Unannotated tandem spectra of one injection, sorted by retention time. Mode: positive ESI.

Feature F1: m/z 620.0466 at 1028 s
{"peakList": [[188.0993,877],[194.1940,736],[223.1019,754],[333.1996,719],[358.3690,684],[362.9252,701],[369.2436,736],[405.4461,771],[417.9182,894],[461.4375,789],[495.4293,841],[508.4972,859],[538.2310,946],[583.1372,736],[616.4909,999],[617.1121,807],[617.3287,719],[617.4222,877]]}

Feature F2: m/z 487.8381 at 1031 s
{"peakList": [[84.0202,719],[160.1866,736],[182.1553,789],[187.0992,736],[245.1117,999],[266.2416,701],[301.3036,719],[302.2970,754],[309.0898,631],[340.1824,701],[359.3524,649],[403.2018,614],[408.9826,666],[428.8141,684],[434.9078,894],[457.1186,666],[470.8175,982],[485.0999,736]]}

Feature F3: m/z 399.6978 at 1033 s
{"peakList": [[129.9874,754],[265.9671,999],[284.2701,999],[301.1481,510],[381.2047,714],[388.2086,815],[397.8393,775]]}

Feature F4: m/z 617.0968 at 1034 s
{"peakList": [[157.0948,791],[217.1078,810],[243.9422,773],[311.2623,716],[329.2389,980],[371.2303,810],[401.9528,886],[451.3991,679],[453.0406,791],[480.4887,810],[541.3926,867],[576.9949,716],[597.3951,886],[614.3816,980],[614.4826,584],[615.3238,791],[615.5654,999]]}

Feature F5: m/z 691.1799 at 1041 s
{"peakList": [[95.0850,50],[133.9854,50],[165.1633,80],[216.9245,46],[221.2174,50],[236.9262,53],[237.2198,49],[239.2390,124],[280.2655,48],[282.2662,46],[431.9081,58],[485.3222,51],[535.4319,47],[547.5045,53],[549.4872,999],[550.4947,240],[551.4954,127],[647.6696,47]]}

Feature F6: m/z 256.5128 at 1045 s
{"peakList": [[102.0981,999],[114.9391,724],[200.8997,672],[224.1055,741],[239.1450,689],[240.1674,706]]}

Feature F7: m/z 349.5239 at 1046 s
{"peakList": [[93.9669,697],[107.0701,943],[110.0674,754],[133.0887,585],[151.0976,961],[152.1043,773],[197.2231,943],[217.8102,886],[226.9559,999],[269.8227,773],[289.2846,735],[293.1343,867],[329.0206,660],[333.3008,585],[334.3210,849]]}

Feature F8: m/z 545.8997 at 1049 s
{"peakList": [[158.9662,965],[183.0719,897],[239.9625,609],[279.2076,813],[282.9464,830],[285.9425,660],[335.2172,609],[347.2857,609],[352.9101,745],[465.0637,627],[500.3636,627],[511.3156,694],[511.8184,847],[512.4880,796],[519.3562,627],[526.4117,999],[542.3319,762],[544.0753,880]]}

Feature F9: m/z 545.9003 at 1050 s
{"peakList": [[216.0328,297],[273.1769,305],[286.1272,340],[291.2004,312],[306.8967,305],[362.8826,297],[390.9010,297],[406.8403,297],[427.3439,312],[475.3686,312],[479.2150,297],[499.3635,319],[511.3062,999],[511.8163,659],[512.8116,297],[529.4872,397],[538.4282,326],[542.1182,305]]}

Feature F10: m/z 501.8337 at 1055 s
{"peakList": [[107.0814,348],[158.9673,429],[175.0091,333],[211.1077,363],[226.9505,999],[257.1209,392],[267.2186,348],[302.9258,326],[320.8629,437],[349.2115,377],[380.2560,326],[422.5125,385],[437.6571,363],[467.2873,548],[468.2898,363],[485.3400,355],[493.9673,400],[499.3796,496]]}

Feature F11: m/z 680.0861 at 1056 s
{"peakList": [[173.0823,364],[219.1739,426],[241.1738,426],[270.9805,364],[294.2829,504],[320.8671,380],[378.2249,372],[457.8433,380],[475.2972,372],[478.9299,426],[535.4902,434],[537.4889,945],[538.4892,449],[636.2599,395],[677.4409,999],[677.4879,604],[678.3975,519],[678.4420,426]]}

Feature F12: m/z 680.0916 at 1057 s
{"peakList": [[134.9906,274],[200.9378,286],[209.1356,280],[224.1753,402],[231.2083,286],[242.9265,341],[268.2668,292],[423.2479,335],[424.8209,366],[465.4258,372],[479.3478,274],[537.4904,414],[538.5056,353],[610.2957,280],[639.5502,286],[677.4332,731],[678.4494,603],[678.5023,999]]}

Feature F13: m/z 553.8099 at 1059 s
{"peakList": [[149.0195,595],[267.1031,666],[287.1521,571],[297.2388,999],[325.2725,511],[352.8951,559],[373.1755,583],[389.2471,607],[405.1688,511],[419.1339,511],[486.4178,607],[518.8195,714],[529.3257,559],[529.4813,547],[535.4810,618],[536.4667,607],[543.8828,642],[552.0181,630]]}

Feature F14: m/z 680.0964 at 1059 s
{"peakList": [[146.1156,544],[263.1159,390],[277.1843,341],[323.1881,341],[374.3023,398],[404.1763,374],[455.3155,357],[486.0713,455],[493.1803,447],[536.5025,357],[537.5023,820],[538.4933,544],[636.8775,349],[649.5004,365],[667.1505,398],[677.4482,999],[677.5831,357],[678.4133,479]]}

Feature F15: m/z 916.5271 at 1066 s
{"peakList": [[140.0747,981],[226.9571,806],[242.9700,894],[301.2221,999],[303.2128,789],[423.1732,614],[443.2856,666],[455.2662,614],[457.2889,648],[591.4756,736],[645.3359,648],[645.3772,666],[690.1817,719],[790.0463,771],[831.7592,859],[854.7378,596],[866.8143,876],[914.5934,842]]}

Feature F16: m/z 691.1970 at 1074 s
{"peakList": [[109.1003,215],[111.1105,124],[123.1173,66],[137.1396,79],[173.0826,73],[205.1921,70],[217.0653,67],[239.2283,79],[280.2673,105],[302.1459,67],[314.2817,87],[323.2891,82],[452.2866,75],[454.2348,79],[549.4903,999],[550.4919,357],[551.5032,212],[688.4638,76]]}

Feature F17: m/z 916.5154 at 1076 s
{"peakList": [[85.0282,266],[226.2227,271],[347.0907,404],[448.9174,277],[456.2516,243],[489.9889,248],[504.9010,254],[575.4788,485],[577.4717,300],[645.3411,999],[666.7883,254],[673.3791,762],[730.3829,271],[750.9012,294],[781.5775,283],[856.8128,248],[871.3971,254],[914.5825,271]]}

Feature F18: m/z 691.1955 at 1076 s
{"peakList": [[111.0771,103],[135.1195,101],[136.1229,97],[137.1251,103],[165.1620,85],[268.2596,91],[275.8522,108],[280.2657,126],[311.2557,139],[351.1609,101],[549.4874,999],[550.4890,364],[551.4974,128],[552.8478,101],[558.4233,105],[577.3379,97],[655.3108,97],[684.0612,85]]}

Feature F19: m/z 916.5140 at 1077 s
{"peakList": [[155.1406,284],[293.1304,248],[299.2528,402],[301.2029,254],[301.2927,278],[314.0775,242],[331.2028,248],[366.2610,260],[483.3050,272],[645.3488,999],[645.5997,290],[646.3441,473],[673.3781,556],[674.3748,408],[691.7726,337],[879.5314,260],[913.6378,361],[914.5881,343]]}

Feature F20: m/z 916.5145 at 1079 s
{"peakList": [[120.9856,346],[127.0397,288],[194.0849,295],[355.2957,295],[369.1945,320],[456.3405,295],[553.2871,295],[629.7854,346],[645.3460,999],[646.3497,653],[647.3424,301],[673.3764,749],[674.3823,474],[722.5272,352],[830.6825,327],[881.5912,295],[913.6074,371],[913.9321,339]]}

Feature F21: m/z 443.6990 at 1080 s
{"peakList": [[106.9296,244],[149.0249,500],[153.1475,233],[187.9512,283],[277.1920,233],[295.1469,250],[305.7045,227],[306.8952,250],[315.1538,216],[336.9295,233],[337.1341,227],[355.6748,278],[376.3155,278],[385.2984,227],[395.2806,239],[401.8096,372],[441.2528,278],[441.2987,999]]}

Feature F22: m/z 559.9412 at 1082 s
{"peakList": [[159.0676,999],[201.0499,803],[217.1181,713],[248.1280,821],[271.2030,856],[282.2823,749],[283.2055,749],[322.3134,731],[376.3228,713],[445.8200,678],[460.9928,910],[501.3618,910],[516.9692,731],[541.7615,696],[542.3775,821],[544.3066,713],[549.4006,838],[557.3488,838]]}

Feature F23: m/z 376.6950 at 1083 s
{"peakList": [[93.9066,707],[114.1461,810],[133.0851,672],[135.1308,689],[147.0251,672],[193.1929,707],[205.0234,965],[206.8419,689],[238.9170,638],[243.9398,982],[246.7379,638],[311.2622,723],[313.1463,723],[322.7948,827],[361.2212,689],[374.1714,741],[374.2998,999],[375.1494,672]]}

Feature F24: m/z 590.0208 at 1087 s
{"peakList": [[142.9390,447],[164.1504,521],[173.0791,999],[175.1403,553],[214.1032,542],[217.1019,542],[271.0224,510],[278.1625,510],[288.1578,468],[315.1635,425],[383.4486,574],[386.1960,489],[448.2588,425],[457.3260,468],[475.4160,468],[554.3861,457],[554.8922,457],[588.4123,436]]}

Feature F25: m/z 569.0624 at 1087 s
{"peakList": [[123.1172,75],[125.1318,68],[225.2337,95],[251.2370,107],[271.2626,94],[299.2580,982],[300.2644,178],[312.2568,73],[326.2696,88],[327.2891,999],[327.3377,85],[328.2931,176],[329.2929,98],[503.2336,78],[551.1916,73],[551.5051,929],[552.5057,178],[553.5167,130]]}

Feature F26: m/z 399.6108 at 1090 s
{"peakList": [[137.1573,560],[154.1729,575],[172.1127,802],[172.1310,575],[197.9615,817],[217.0913,590],[258.0039,560],[275.2668,590],[300.1431,999],[301.1642,575],[320.2909,666],[331.1186,772],[333.2687,620],[340.3587,666],[352.2379,787],[358.2295,666],[397.2904,802],[397.3376,969]]}

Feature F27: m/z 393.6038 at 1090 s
{"peakList": [[156.0882,639],[179.1808,655],[214.9802,786],[221.0752,868],[257.2248,720],[267.0123,786],[301.0502,573],[306.9954,737],[338.1383,589],[361.2631,999],[391.2122,622],[391.2938,442],[392.0980,868]]}

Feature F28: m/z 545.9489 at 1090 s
{"peakList": [[118.0928,314],[125.1384,349],[171.1510,370],[173.0767,999],[232.8949,363],[282.2884,342],[331.1765,321],[365.1035,314],[394.3334,293],[399.2106,482],[420.7445,328],[479.3582,328],[490.4057,293],[500.3146,391],[500.3591,328],[543.3266,300],[543.3831,342],[543.7765,307]]}

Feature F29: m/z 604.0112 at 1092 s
{"peakList": [[173.0793,906],[214.1353,666],[236.1976,703],[275.1877,758],[281.2066,758],[330.8364,648],[362.2584,740],[374.2142,648],[397.2596,648],[436.1443,685],[453.0986,666],[469.3320,555],[473.9554,999],[515.7885,925],[517.2217,666],[600.5664,796],[602.4086,481]]}

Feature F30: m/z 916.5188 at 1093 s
{"peakList": [[293.0246,63],[327.2915,97],[365.1104,53],[405.1411,135],[645.3495,999],[645.7103,54],[646.3519,189],[647.3613,143],[673.3818,429],[674.3801,127],[675.3864,94],[875.7490,53]]}

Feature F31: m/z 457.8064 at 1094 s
{"peakList": [[104.1034,372],[168.8764,306],[189.0188,363],[203.1340,338],[237.1527,289],[241.9157,330],[254.7140,314],[273.1655,347],[283.1518,314],[323.1495,289],[363.9418,462],[376.0834,438],[393.3483,347],[403.6574,314],[414.2415,330],[435.1026,306],[450.7309,438],[455.3111,999]]}

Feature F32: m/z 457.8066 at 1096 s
{"peakList": [[129.9894,346],[173.0775,255],[178.1017,267],[219.0336,244],[223.1748,278],[244.1364,318],[245.9799,233],[308.2766,216],[326.6782,255],[352.3209,238],[369.2900,204],[371.1732,250],[394.2171,216],[453.0063,238],[455.3102,999]]}

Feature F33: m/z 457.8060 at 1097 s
{"peakList": [[136.8738,468],[184.8876,406],[204.8251,395],[217.0995,322],[307.1501,395],[307.1815,364],[307.2268,406],[325.3355,406],[372.0023,406],[380.2159,510],[388.8330,551],[393.2097,354],[393.4638,364],[438.4096,312],[454.9867,478],[455.3114,999],[455.4463,270],[456.2905,655]]}

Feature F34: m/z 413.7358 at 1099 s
{"peakList": [[116.9950,621],[151.0375,560],[173.0786,999],[245.2193,651],[255.8299,802],[264.1212,666],[269.8485,772],[270.9051,560],[287.2339,530],[300.2816,651],[300.9991,621],[322.8601,681],[355.2619,741],[371.1273,696],[392.4141,560],[411.2705,590],[411.3213,545],[412.0682,575]]}

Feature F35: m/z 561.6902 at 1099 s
{"peakList": [[217.1006,55],[434.4766,32],[466.4763,35],[473.2939,37],[477.2622,32],[498.5552,41],[513.3728,53],[515.3739,45],[517.8291,44],[545.2353,42],[553.2543,33],[557.6661,42],[559.1322,999],[559.1973,40],[559.2834,35],[559.3825,383],[559.5563,35],[560.1321,591]]}

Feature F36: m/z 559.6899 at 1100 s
{"peakList": [[180.9004,787],[305.1170,696],[341.1493,999],[347.0388,681],[347.9177,681],[359.2140,832],[382.3481,666],[422.4778,711],[425.2013,817],[454.3923,923],[471.3920,726],[475.7775,832],[475.9988,635],[500.3829,666],[508.3532,817],[509.8255,696],[545.3427,741],[553.2922,923]]}

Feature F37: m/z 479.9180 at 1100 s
{"peakList": [[127.1519,307],[173.0724,314],[177.1342,314],[196.7827,384],[221.0345,301],[225.1413,416],[225.2543,288],[244.2640,307],[246.9140,410],[321.3232,423],[342.1447,295],[421.3601,429],[422.4246,288],[435.1946,307],[461.0872,371],[461.4305,999],[462.4321,992],[477.4148,448]]}

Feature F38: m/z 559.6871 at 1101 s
{"peakList": [[109.0987,691],[179.1020,617],[239.2323,588],[279.1237,632],[282.7950,602],[325.3432,999],[348.2675,646],[399.2548,632],[411.2042,705],[458.4098,602],[461.4816,691],[475.7918,632],[484.3567,734],[488.3227,661],[492.0047,734],[547.5624,617],[557.3655,867],[557.4155,632]]}

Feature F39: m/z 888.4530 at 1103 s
{"peakList": [[129.9875,384],[227.1576,376],[235.0139,376],[287.8689,384],[299.2568,640],[327.2853,999],[399.2902,427],[407.2922,452],[441.2860,384],[455.3125,478],[461.3488,401],[481.3734,427],[505.3938,393],[551.5084,666],[609.9120,452],[691.4289,401],[885.5688,384],[885.6990,376]]}

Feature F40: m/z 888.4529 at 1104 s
{"peakList": [[209.1207,565],[255.0067,478],[299.2582,999],[321.2290,456],[327.2865,717],[339.1498,445],[339.2304,478],[360.2328,478],[409.3094,478],[427.2796,434],[435.3566,445],[455.2791,478],[460.3486,619],[466.3608,500],[508.3130,423],[671.5021,445],[875.6481,456],[886.6639,434]]}

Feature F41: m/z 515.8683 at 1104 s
{"peakList": [[167.0668,725],[215.1472,764],[219.0486,862],[254.2607,980],[364.8919,686],[429.2309,862],[434.8794,706],[455.2961,940],[457.3316,823],[458.2808,725],[466.3792,901],[474.9882,843],[512.3126,706],[513.2928,901],[513.3459,999],[513.4067,588]]}

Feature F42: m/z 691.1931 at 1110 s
{"peakList": [[121.1068,92],[141.1218,100],[150.1328,106],[173.0786,98],[177.1617,94],[219.2272,114],[239.2454,100],[339.3239,98],[429.2293,124],[502.1809,114],[528.0090,102],[549.4890,999],[550.4944,285],[551.4984,334],[585.4669,114],[689.4370,143],[689.5165,122],[689.6722,106]]}

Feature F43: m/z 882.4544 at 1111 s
{"peakList": [[102.9221,114],[121.1024,116],[145.0505,269],[187.0806,95],[217.1044,999],[218.1078,161],[232.9790,110],[278.1483,118],[295.2820,138],[355.2681,103],[377.2020,110],[387.2739,99],[403.2649,95],[455.2845,92],[466.2303,99],[499.2918,114],[633.4443,120],[683.5450,99]]}

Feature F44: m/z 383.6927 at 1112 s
{"peakList": [[79.0602,524],[123.1142,560],[161.0677,645],[171.1479,500],[187.1466,438],[218.1858,731],[274.9041,877],[281.8843,500],[288.7324,426],[299.0793,536],[313.2632,645],[341.3510,426],[367.3428,999],[369.2938,475],[372.2778,560],[381.1234,633],[381.2874,487]]}

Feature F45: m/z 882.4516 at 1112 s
{"peakList": [[207.2139,194],[216.9322,194],[217.1029,999],[218.1061,277],[219.1095,205],[259.2260,171],[261.1482,194],[317.3041,194],[317.3400,171],[318.2687,213],[324.2017,171],[335.2296,186],[387.2704,368],[390.3008,167],[461.2838,160],[553.2552,167],[577.3002,175],[624.0785,160]]}

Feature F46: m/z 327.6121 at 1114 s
{"peakList": [[57.0050,400],[97.1021,371],[133.0893,999],[160.9518,438],[177.1122,400],[205.1604,371],[235.9441,381],[245.2315,428],[251.1989,343],[266.2559,495],[269.1006,504],[276.3081,390],[281.7245,352],[285.2729,371],[286.2762,419],[312.0009,361],[318.7094,352],[325.2665,343]]}

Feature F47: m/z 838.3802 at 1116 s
{"peakList": [[163.1193,448],[173.0761,999],[186.1302,422],[211.0994,362],[223.0614,388],[252.1644,508],[278.2092,405],[282.1785,439],[301.1404,654],[319.2208,448],[383.3094,370],[403.3145,405],[441.3042,396],[455.2791,706],[455.3169,379],[456.3114,396],[479.3210,370],[818.7684,474]]}

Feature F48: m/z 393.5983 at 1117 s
{"peakList": [[109.1099,358],[116.8436,375],[173.0767,350],[189.0019,366],[195.1222,391],[209.1343,358],[247.0321,508],[307.7702,400],[310.7053,341],[313.1646,999],[317.1732,350],[319.3061,375],[331.1744,508],[367.2073,383],[372.2359,424],[390.8672,350],[391.2465,341],[391.2881,674]]}

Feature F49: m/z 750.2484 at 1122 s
{"peakList": [[79.9163,867],[98.8537,644],[109.0259,710],[137.1301,618],[144.0526,644],[153.0617,933],[268.0029,618],[275.2452,605],[295.0758,605],[329.2262,749],[427.3010,591],[429.3184,657],[432.8250,697],[441.2883,644],[475.2753,591],[605.5181,605],[747.5757,710],[748.5580,999]]}

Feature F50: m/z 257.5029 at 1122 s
{"peakList": [[70.0093,832],[122.0586,683],[123.0825,832],[131.1036,599],[149.1346,999],[151.0966,882],[195.1068,616],[197.1265,765],[198.0465,749],[204.8396,616],[223.0626,749],[227.1577,632],[237.1751,749],[239.1214,599],[239.1517,882],[240.1598,683],[255.1487,832]]}

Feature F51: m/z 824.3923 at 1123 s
{"peakList": [[164.9216,829],[193.1993,613],[217.1074,533],[233.1903,522],[250.1757,772],[279.0795,466],[331.2610,522],[349.1587,522],[405.2225,466],[405.2665,488],[408.3089,602],[427.1357,533],[442.3119,522],[573.9587,522],[617.1002,500],[635.1744,511],[822.0825,500],[822.5657,999]]}

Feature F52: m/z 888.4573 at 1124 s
{"peakList": [[161.8498,705],[182.1170,557],[184.8929,905],[207.2177,557],[217.1067,589],[225.1945,620],[299.2608,778],[441.2975,999],[455.2706,841],[455.3343,821],[469.3369,726],[470.3308,642],[471.3250,778],[483.7908,620],[548.4410,599],[572.3298,547],[885.9801,589],[886.5661,568]]}

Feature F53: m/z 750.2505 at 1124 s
{"peakList": [[173.0750,410],[325.2702,383],[329.1642,348],[335.2046,464],[351.2317,375],[370.2543,375],[413.2881,999],[414.3071,455],[439.2795,419],[447.3971,401],[606.5306,401],[632.9751,428],[654.0281,455],[664.9813,366],[688.3030,375],[728.7017,455],[729.6787,366],[747.7385,419]]}

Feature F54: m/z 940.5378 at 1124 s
{"peakList": [[152.9433,869],[175.1303,685],[245.8398,999],[255.0607,851],[315.1821,758],[318.0564,740],[443.2243,869],[503.1547,703],[523.3627,888],[523.6176,777],[561.4832,703],[728.6903,814],[802.7528,758],[805.6864,833],[820.2295,795],[886.3947,740],[938.7994,833],[938.8419,740]]}

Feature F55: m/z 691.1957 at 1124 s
{"peakList": [[149.1488,102],[162.0777,83],[197.0284,80],[203.1344,100],[216.0646,82],[217.1020,272],[257.1108,95],[272.1772,100],[273.1101,85],[317.0425,78],[371.1583,80],[545.4217,82],[549.4292,87],[549.4875,999],[550.4897,226],[562.4547,91],[613.4386,98],[689.6473,80]]}

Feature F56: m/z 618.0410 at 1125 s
{"peakList": [[173.0810,608],[191.1777,478],[215.1618,478],[217.1044,978],[219.1163,576],[244.1708,489],[265.2769,478],[298.1896,565],[322.1959,554],[339.2523,456],[341.2559,478],[354.2993,456],[432.5220,478],[475.7602,478],[561.5136,543],[613.7047,478],[614.3899,500],[616.4587,999]]}

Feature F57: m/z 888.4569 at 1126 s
{"peakList": [[217.1125,614],[334.0473,628],[377.2693,614],[390.2657,770],[410.2959,813],[431.0792,642],[433.3042,756],[441.2972,999],[684.5190,813],[719.4688,699],[729.7001,657],[751.1628,657],[779.5487,856],[860.1409,742],[885.8295,671],[886.2109,628],[886.7262,628],[886.9395,742]]}

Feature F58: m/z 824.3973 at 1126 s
{"peakList": [[136.1136,916],[175.9579,816],[177.0362,816],[178.1310,916],[184.8901,883],[232.9867,999],[248.1565,733],[265.1893,949],[271.2197,700],[273.1923,833],[365.1617,783],[368.2588,849],[393.4318,966],[409.3012,866],[410.3604,899],[441.2914,749],[469.3426,766],[545.4355,899]]}

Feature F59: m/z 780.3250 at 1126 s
{"peakList": [[229.1945,949],[245.1758,711],[270.1298,711],[302.7032,711],[358.2117,999],[371.1505,813],[397.2607,881],[403.2265,711],[491.3284,711],[493.2396,813],[616.4971,829],[656.4366,745],[657.5125,762],[719.1467,779],[754.9951,931],[758.5578,829],[778.5171,829],[778.6048,711]]}

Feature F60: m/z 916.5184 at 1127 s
{"peakList": [[151.1500,65],[201.0415,74],[325.2666,58],[405.1463,117],[413.2926,79],[441.3054,89],[450.2836,58],[499.4039,60],[503.4799,64],[644.7166,61],[645.3488,999],[646.3511,395],[647.3449,98],[673.3805,308],[674.3790,102],[687.9474,60],[913.2404,80],[914.9919,61]]}

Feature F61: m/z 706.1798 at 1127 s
{"peakList": [[95.0865,160],[129.0544,141],[145.0527,218],[225.0421,149],[226.2254,152],[287.1293,213],[299.2582,215],[317.2768,166],[355.2477,224],[369.2645,257],[370.2691,240],[387.2745,999],[388.2771,422],[523.4830,157],[524.4795,155],[561.5131,182],[562.4901,144],[703.4617,284]]}

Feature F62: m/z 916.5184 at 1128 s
{"peakList": [[127.0397,127],[291.1513,110],[331.3004,120],[347.0977,187],[413.2975,113],[416.2972,122],[421.3659,147],[430.9260,118],[497.3586,118],[499.3798,149],[645.3513,999],[646.3490,435],[647.3592,113],[648.3489,151],[673.3767,432],[674.3785,134],[713.5555,118],[913.6210,161]]}

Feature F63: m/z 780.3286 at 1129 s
{"peakList": [[184.0766,626],[193.0857,706],[217.1027,693],[321.2108,679],[337.1118,732],[362.2742,999],[363.2555,573],[383.3247,653],[487.2356,600],[500.1822,613],[500.3691,653],[515.4010,626],[524.3319,706],[590.4796,586],[753.7706,772],[775.0943,679],[777.5920,573],[778.5190,626]]}

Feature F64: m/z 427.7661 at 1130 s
{"peakList": [[147.1220,450],[153.1374,384],[173.0799,999],[215.9149,461],[255.1333,483],[312.7950,384],[316.2136,439],[329.9870,428],[345.1951,483],[357.2103,450],[364.1429,384],[379.2271,439],[406.3316,461],[411.1297,538],[414.2010,604],[425.7627,384]]}

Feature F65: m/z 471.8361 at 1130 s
{"peakList": [[149.0562,251],[173.0754,478],[231.0833,395],[236.9903,335],[291.2224,347],[305.1859,299],[321.1855,263],[333.1674,359],[360.6702,251],[368.9265,263],[385.7743,293],[395.0545,287],[429.0529,245],[469.0883,323],[469.3270,999],[469.4150,251],[470.0774,371],[470.3341,239]]}

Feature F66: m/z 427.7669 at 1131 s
{"peakList": [[155.0680,585],[173.0820,571],[200.1025,642],[215.0907,656],[284.0889,585],[301.1152,728],[339.9801,571],[342.0263,757],[363.3147,785],[385.2246,785],[386.2225,656],[392.7711,656],[404.2158,599],[423.2447,628],[425.2121,528],[425.2883,642],[425.3878,999]]}

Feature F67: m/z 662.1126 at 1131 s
{"peakList": [[160.0546,432],[173.0872,500],[186.1220,490],[213.1404,423],[217.1045,384],[249.1936,413],[309.1422,471],[418.9949,413],[429.1256,394],[486.3514,480],[487.3566,404],[497.0085,519],[539.4420,423],[597.4344,442],[607.4636,471],[615.4487,394],[643.5410,423],[659.4876,999]]}

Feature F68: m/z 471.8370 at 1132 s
{"peakList": [[174.0858,384],[178.0319,432],[204.9435,432],[243.7221,375],[319.1840,384],[338.2144,480],[340.1475,999],[358.1761,394],[373.2480,365],[385.0583,375],[387.2279,394],[395.2351,365],[452.4311,384],[455.7268,509],[463.3260,375],[469.3240,730],[470.0877,740],[470.2430,730]]}

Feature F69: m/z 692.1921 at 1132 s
{"peakList": [[124.9380,118],[137.1314,128],[139.1116,118],[149.1092,118],[149.1286,126],[186.1302,163],[213.1694,123],[261.1187,126],[275.1640,118],[302.9140,201],[331.2483,136],[370.2384,121],[505.3544,133],[533.5165,136],[549.4878,999],[550.4949,184],[689.5276,146],[690.5095,224]]}

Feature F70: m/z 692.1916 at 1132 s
{"peakList": [[111.1182,168],[123.1232,149],[197.2308,155],[217.1044,188],[229.1537,177],[231.0218,157],[414.9724,144],[418.9166,155],[476.7812,155],[538.6464,152],[549.4867,999],[550.4879,665],[551.4977,279],[552.5165,166],[644.8574,149],[671.6967,146],[689.5185,177],[690.5108,408]]}

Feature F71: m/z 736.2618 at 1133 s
{"peakList": [[154.0586,515],[173.0816,546],[183.0647,484],[212.0840,505],[217.1032,876],[282.2505,464],[323.2585,494],[325.2749,999],[326.2787,711],[375.2908,577],[395.2787,927],[429.2936,556],[442.3169,474],[583.3864,464],[733.5143,670],[733.5397,474],[733.9840,721],[734.5316,670]]}

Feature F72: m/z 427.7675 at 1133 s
{"peakList": [[117.0761,901],[120.0130,725],[157.1182,921],[201.0656,764],[209.0501,862],[270.1573,901],[343.1375,823],[343.9967,862],[354.2780,823],[371.1632,940],[385.2605,901],[386.2060,744],[386.2411,862],[387.7988,686],[412.3627,862],[417.1798,999]]}

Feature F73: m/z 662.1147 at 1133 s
{"peakList": [[315.2999,693],[365.2465,677],[377.7574,838],[383.2171,661],[396.3582,644],[419.3198,677],[441.2882,644],[487.8563,741],[493.8194,677],[502.4328,725],[521.4536,741],[522.4535,741],[550.6241,999],[552.3948,741],[575.5164,644],[600.0178,934],[615.4312,677],[648.5605,677]]}

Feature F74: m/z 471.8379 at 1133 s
{"peakList": [[153.0209,399],[181.0891,355],[184.8185,251],[195.1299,232],[274.9852,258],[302.9192,277],[330.1659,283],[340.1408,226],[356.3404,296],[387.1370,226],[394.3607,355],[415.2845,251],[442.9153,309],[457.9410,335],[469.2529,251],[469.3288,999],[470.3292,303]]}

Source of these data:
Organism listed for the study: Microbial and fungal isolates from lichen
Acquired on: maXis
Material: agar culture extract
Project: Lichen isolates
Repository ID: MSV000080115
